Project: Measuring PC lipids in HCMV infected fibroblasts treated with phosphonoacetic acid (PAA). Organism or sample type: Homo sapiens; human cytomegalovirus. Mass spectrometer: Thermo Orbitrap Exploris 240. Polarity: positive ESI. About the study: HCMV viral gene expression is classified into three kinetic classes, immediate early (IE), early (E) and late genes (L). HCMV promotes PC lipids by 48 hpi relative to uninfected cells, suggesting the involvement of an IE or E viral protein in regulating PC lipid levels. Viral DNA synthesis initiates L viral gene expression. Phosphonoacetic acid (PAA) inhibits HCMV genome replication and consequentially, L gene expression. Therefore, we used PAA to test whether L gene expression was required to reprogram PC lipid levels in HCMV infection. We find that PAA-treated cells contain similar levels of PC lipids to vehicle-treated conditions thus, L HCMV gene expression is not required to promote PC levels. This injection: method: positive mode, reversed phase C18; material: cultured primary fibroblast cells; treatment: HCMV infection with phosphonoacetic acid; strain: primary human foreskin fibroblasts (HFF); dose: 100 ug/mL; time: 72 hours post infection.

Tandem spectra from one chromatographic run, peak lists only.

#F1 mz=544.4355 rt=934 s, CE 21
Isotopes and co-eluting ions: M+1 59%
488.573 = 999, 388.255 = 977, 64.977 = 925, 320.176 = 885, 195.025 = 884

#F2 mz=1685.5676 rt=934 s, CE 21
229.640 = 999, 851.067 = 996, 235.524 = 993, 202.566 = 938, 907.226 = 913, 184.836 = 898

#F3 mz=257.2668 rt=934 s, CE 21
257.267 = 999, 195.013 = 21, 196.005 = 15, 199.839 = 10, 86.039 = 8, 110.911 = 8

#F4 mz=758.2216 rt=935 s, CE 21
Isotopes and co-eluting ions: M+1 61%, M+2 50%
758.222 = 999, 299.061 = 278, 415.037 = 158, 281.051 = 135, 355.069 = 134, 359.029 = 131, 429.090 = 127, 341.018 = 88, 503.107 = 87, 221.085 = 61, 149.045 = 61, 239.095 = 48, 184.074 = 41, 468.716 = 29, 126.856 = 28, 512.037 = 28, 253.854 = 25, 284.993 = 24

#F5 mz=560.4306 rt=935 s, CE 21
170.154 = 999, 518.447 = 979, 64.977 = 826, 276.297 = 611, 529.742 = 561, 257.088 = 554, 350.159 = 519, 375.654 = 513

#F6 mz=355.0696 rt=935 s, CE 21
355.070 = 999, 73.047 = 181, 285.010 = 168, 78.976 = 89, 122.953 = 85, 323.956 = 77, 256.299 = 71

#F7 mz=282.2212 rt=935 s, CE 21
282.222 = 999, 191.177 = 48, 61.035 = 42, 103.950 = 39, 125.907 = 37, 146.918 = 37, 164.202 = 36, 51.078 = 36

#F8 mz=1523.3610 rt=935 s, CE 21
1479.539 = 999, 315.142 = 955, 1442.937 = 879, 411.945 = 830, 728.016 = 819, 385.889 = 814, 297.973 = 792, 860.756 = 783, 285.669 = 749

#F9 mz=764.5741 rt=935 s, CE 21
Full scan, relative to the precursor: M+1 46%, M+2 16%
102.128 = 999, 764.574 = 348

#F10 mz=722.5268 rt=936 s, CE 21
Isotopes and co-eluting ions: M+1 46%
722.527 = 999, 663.453 = 331, 607.390 = 264, 551.328 = 176, 495.267 = 89, 650.154 = 28, 295.921 = 28, 259.272 = 27, 243.208 = 25, 296.031 = 24

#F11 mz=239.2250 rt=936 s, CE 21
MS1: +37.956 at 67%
102.128 = 999, 89.060 = 96, 162.172 = 89, 100.055 = 80

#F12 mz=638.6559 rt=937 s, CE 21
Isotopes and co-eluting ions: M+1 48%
102.128 = 999, 103.131 = 164, 216.803 = 155, 103.111 = 149, 327.745 = 137, 124.981 = 133, 260.895 = 133

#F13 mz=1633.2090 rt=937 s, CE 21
1329.166 = 999, 1230.095 = 849, 286.530 = 737, 257.343 = 707, 208.343 = 627

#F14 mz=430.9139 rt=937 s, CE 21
158.964 = 999, 430.915 = 182, 203.086 = 157, 64.977 = 141, 60.081 = 104, 98.984 = 42

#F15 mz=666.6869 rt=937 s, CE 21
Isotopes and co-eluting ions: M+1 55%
102.128 = 999, 666.687 = 206, 565.566 = 118, 327.336 = 106, 497.271 = 96, 566.315 = 61, 451.265 = 60, 571.155 = 57, 103.994 = 56, 301.314 = 49, 139.084 = 47

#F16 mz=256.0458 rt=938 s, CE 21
256.046 = 999, 194.009 = 580, 125.107 = 79, 157.079 = 78, 88.076 = 76

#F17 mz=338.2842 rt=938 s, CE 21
338.286 = 999, 256.263 = 732, 321.315 = 173, 303.304 = 70, 114.091 = 58

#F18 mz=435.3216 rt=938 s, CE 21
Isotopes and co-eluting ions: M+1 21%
435.325 = 999, 313.321 = 379, 203.768 = 365, 293.799 = 357, 432.101 = 347, 221.046 = 346, 256.167 = 330

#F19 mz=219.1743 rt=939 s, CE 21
219.174 = 999, 95.107 = 23, 53.942 = 20, 54.009 = 20

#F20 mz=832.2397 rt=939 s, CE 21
832.239 = 999, 355.070 = 490, 281.051 = 207, 299.061 = 192, 170.154 = 117, 221.085 = 108, 415.038 = 95, 359.031 = 70, 285.009 = 70, 170.085 = 69, 592.175 = 69, 608.398 = 67, 170.191 = 67, 640.749 = 62, 225.219 = 61, 289.082 = 58, 161.126 = 57, 200.909 = 55

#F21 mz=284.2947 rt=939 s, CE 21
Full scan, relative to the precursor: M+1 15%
284.295 = 999, 284.056 = 13

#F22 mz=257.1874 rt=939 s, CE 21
257.188 = 999, 195.013 = 32, 125.107 = 13, 194.009 = 12, 217.800 = 11, 196.005 = 10, 88.076 = 10

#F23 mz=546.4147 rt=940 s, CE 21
156.138 = 999, 73.943 = 547, 525.081 = 439, 352.896 = 426, 173.969 = 419

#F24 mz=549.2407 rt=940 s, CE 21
251.902 = 999, 134.862 = 974, 214.033 = 916, 242.760 = 817, 317.878 = 804, 408.255 = 804

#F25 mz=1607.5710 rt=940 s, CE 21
990.863 = 999, 1441.560 = 925, 1063.049 = 917, 588.885 = 905, 730.756 = 881, 284.113 = 826, 170.557 = 783, 1303.553 = 774, 550.934 = 759, 165.688 = 757, 379.920 = 713, 162.419 = 699, 209.955 = 695, 150.168 = 674

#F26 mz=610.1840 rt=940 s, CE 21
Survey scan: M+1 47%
610.184 = 999, 355.070 = 781, 537.534 = 273, 221.084 = 166, 239.094 = 155, 74.097 = 135, 349.845 = 103, 99.093 = 95, 268.236 = 90, 141.081 = 83, 265.250 = 83

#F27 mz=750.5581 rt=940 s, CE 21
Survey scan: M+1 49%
88.112 = 999, 750.558 = 557

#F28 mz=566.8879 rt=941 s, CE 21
158.964 = 999, 310.311 = 612, 311.315 = 584, 283.282 = 563, 430.914 = 533, 282.279 = 425, 327.337 = 400, 309.326 = 372, 328.341 = 347, 282.298 = 347, 59.910 = 340, 299.305 = 337, 94.985 = 277, 173.947 = 263, 298.090 = 253, 80.893 = 247, 62.982 = 245, 167.835 = 242, 90.039 = 237

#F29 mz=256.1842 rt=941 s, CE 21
256.184 = 999, 194.009 = 44, 125.107 = 8

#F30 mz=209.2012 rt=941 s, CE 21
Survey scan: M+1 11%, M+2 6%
209.201 = 999, 149.023 = 39, 167.034 = 6
